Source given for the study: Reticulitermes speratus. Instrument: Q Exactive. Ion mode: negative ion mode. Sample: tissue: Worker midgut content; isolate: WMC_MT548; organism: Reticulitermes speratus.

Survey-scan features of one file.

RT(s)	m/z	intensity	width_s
691	340.8552	1.3e4	33
692	346.9243	1.8e4	22
692	255.9557	1.3e4	19
692	237.9298	1.3e4	12
694	724.9096	2.0e4	10
694	327.9550	1.5e4	40
696	340.9062	1.8e4	69
696	412.8647	1.8e4	89
696	309.9209	1.5e4	24
696	419.9844	1.5e4	48
696	401.8830	1.3e4	11
696	349.9053	1.3e4	15
698	338.8739	1.6e4	19
698	434.8714	1.4e4	14
698	231.0057	1.4e4	35
699	298.9138	1.5e4	105
699	358.8192	1.4e4	29
701	270.9289	2.2e4	13
701	434.1647	1.8e4	84
701	348.9394	1.6e4	46
701	532.9238	1.5e4	15
703	387.8927	2.6e4	14
703	530.8663	1.7e4	19
703	351.9042	1.3e4	17
705	407.2909	2.6e4	12
705	249.9834	1.5e4	18
705	374.8948	1.4e4	30
707	488.8787	1.6e4	46
707	489.8273	1.4e4	41
708	431.2905	4.4e4	10
708	498.7840	1.8e4	16
708	265.8506	1.8e4	194
708	413.2121	1.8e4	28
709	326.8520	2.3e4	84
709	400.8569	1.8e4	29
709	421.8412	1.8e4	71
709	491.8232	1.5e4	26
711	393.8927	2.1e4	46
711	359.8977	1.5e4	22
713	547.1525	1.8e4	23
713	310.8798	1.6e4	28
713	417.2853	1.3e4	50
715	326.1872	1.5e4	30
715	294.8851	1.4e4	7
717	396.9089	1.8e4	105
717	313.8715	1.8e4	20
717	315.8925	1.6e4	22
719	544.2652	1.8e4	11
719	370.9310	1.5e4	28
719	389.9081	1.3e4	9
720	523.7742	1.9e4	36
720	414.8771	1.8e4	36
720	416.8305	1.6e4	13
720	380.8645	1.5e4	59
720	296.8997	1.5e4	9
722	430.8853	1.5e4	38
722	344.8644	1.4e4	75
725	402.9382	1.6e4	36
725	231.8709	1.6e4	18
726	385.8336	2.0e4	27
726	488.8066	1.9e4	12
726	307.8901	1.9e4	19
726	660.7082	1.5e4	35
726	295.0431	1.5e4	59
726	391.8518	1.4e4	41
729	518.8313	2.5e4	24
729	423.1609	2.2e4	10
729	397.8531	2.2e4	74
731	440.8397	1.8e4	15
731	290.0097	1.5e4	34
731	313.2383	1.4e4	67
733	511.7912	2.3e4	25
733	458.8605	1.9e4	13
733	284.9501	1.3e4	16
734	634.2296	3.3e4	7
734	588.2332	2.7e4	8
734	640.2479	2.2e4	7
734	383.8800	2.0e4	22
734	469.1556	1.7e4	15
734	472.9043	1.4e4	21
734	462.8269	1.4e4	13
736	650.2020	2.3e4	13
736	259.0221	2.0e4	50
736	336.8796	1.9e4	42
736	459.8373	1.9e4	101
736	346.9240	1.8e4	226
736	327.9552	1.4e4	18
738	320.9521	2.6e4	23
738	703.2619	1.8e4	20
738	296.8995	1.4e4	9
738	533.8053	1.4e4	38
738	508.8739	1.3e4	38
738	378.9801	1.3e4	21
739	445.8307	1.8e4	43
739	309.9207	1.6e4	34
739	391.8703	1.6e4	20
739	430.8846	1.5e4	17
739	410.9343	1.5e4	27
739	279.8566	1.5e4	58
741	332.8695	4.2e4	25
741	324.9079	4.1e4	11
741	349.8666	3.9e4	7
741	540.8215	3.5e4	25
741	505.7999	3.5e4	11
741	498.7833	3.4e4	11
741	474.8338	2.8e4	29
741	566.7716	2.7e4	28
741	303.1997	2.7e4	9
741	305.8606	2.6e4	13
741	468.8164	2.1e4	18
741	382.8849	2.1e4	22
741	318.9068	2.0e4	13
741	348.9836	1.9e4	38
741	476.8479	1.7e4	44
741	488.8783	1.7e4	25
741	379.8771	1.6e4	57
741	450.8445	1.6e4	25
741	296.9130	1.6e4	13
741	342.8244	1.4e4	22
741	434.8715	1.4e4	15
741	523.7741	1.3e4	9
743	379.8660	1.9e4	23
743	297.8267	1.6e4	22
743	380.8651	1.4e4	9
747	419.9843	1.8e4	19
747	358.8191	1.6e4	14
749	281.9497	1.9e4	82
749	344.8767	1.6e4	74
749	402.9260	1.5e4	32
749	412.8646	1.4e4	17
749	405.8625	1.3e4	19
749	284.9497	1.3e4	57
751	317.8797	1.4e4	42
753	480.9893	1.8e4	29
753	660.7075	1.5e4	11
753	409.8675	1.3e4	14
754	453.8209	2.2e4	87
754	489.8278	2.1e4	14
754	500.7830	1.6e4	73
756	384.8838	1.7e4	55
756	342.8542	1.3e4	31
758	376.8905	1.9e4	142
758	296.8994	1.5e4	17
758	431.8783	1.4e4	19
759	330.8987	2.3e4	156
759	425.8624	2.3e4	6
759	323.9098	2.1e4	348
759	485.8391	1.6e4	16
759	374.8456	1.5e4	43
759	412.8516	1.5e4	21
759	273.8812	1.5e4	39
761	294.8847	1.4e4	37
761	380.8641	1.3e4	23
763	394.8395	1.4e4	13
764	459.8374	2.0e4	29
764	318.8915	1.9e4	34
764	357.0607	1.3e4	14
766	281.2482	1.6e4	9
766	300.9618	1.4e4	87
768	470.3472	3.3e4	13
768	309.9208	2.1e4	20
768	259.0220	1.7e4	45
768	572.7893	1.5e4	17
768	446.9053	1.4e4	27
768	405.9391	1.4e4	17
768	490.8080	1.3e4	12
770	536.8041	1.6e4	16
770	330.9082	1.5e4	78
770	434.8710	1.3e4	52
772	381.2312	2.2e4	9
772	439.8127	1.7e4	11
772	410.8843	1.5e4	27
772	445.8311	1.5e4	34
772	346.8727	1.3e4	34
774	392.8691	2.2e4	63
774	300.0043	1.6e4	21
774	396.9088	1.5e4	33
774	351.8674	1.3e4	42
774	391.8728	1.3e4	26
775	328.8846	3.3e4	6
775	407.1868	2.1e4	13
775	492.8039	1.9e4	51
775	469.8296	1.8e4	47
775	340.8549	1.5e4	19
775	475.8085	1.4e4	17
775	393.8300	1.3e4	20
777	700.9071	1.6e4	23
778	300.9197	1.4e4	6
781	518.8311	1.6e4	53
783	364.8867	1.8e4	38
783	340.9160	1.3e4	27
783	389.8923	1.3e4	25
785	491.8234	1.8e4	16
785	511.8181	1.7e4	20
785	310.8799	1.6e4	29
785	348.8426	1.5e4	28
787	452.2775	3.0e4	11
787	246.9258	1.8e4	9
787	334.8653	1.3e4	24
789	381.8587	1.8e4	56
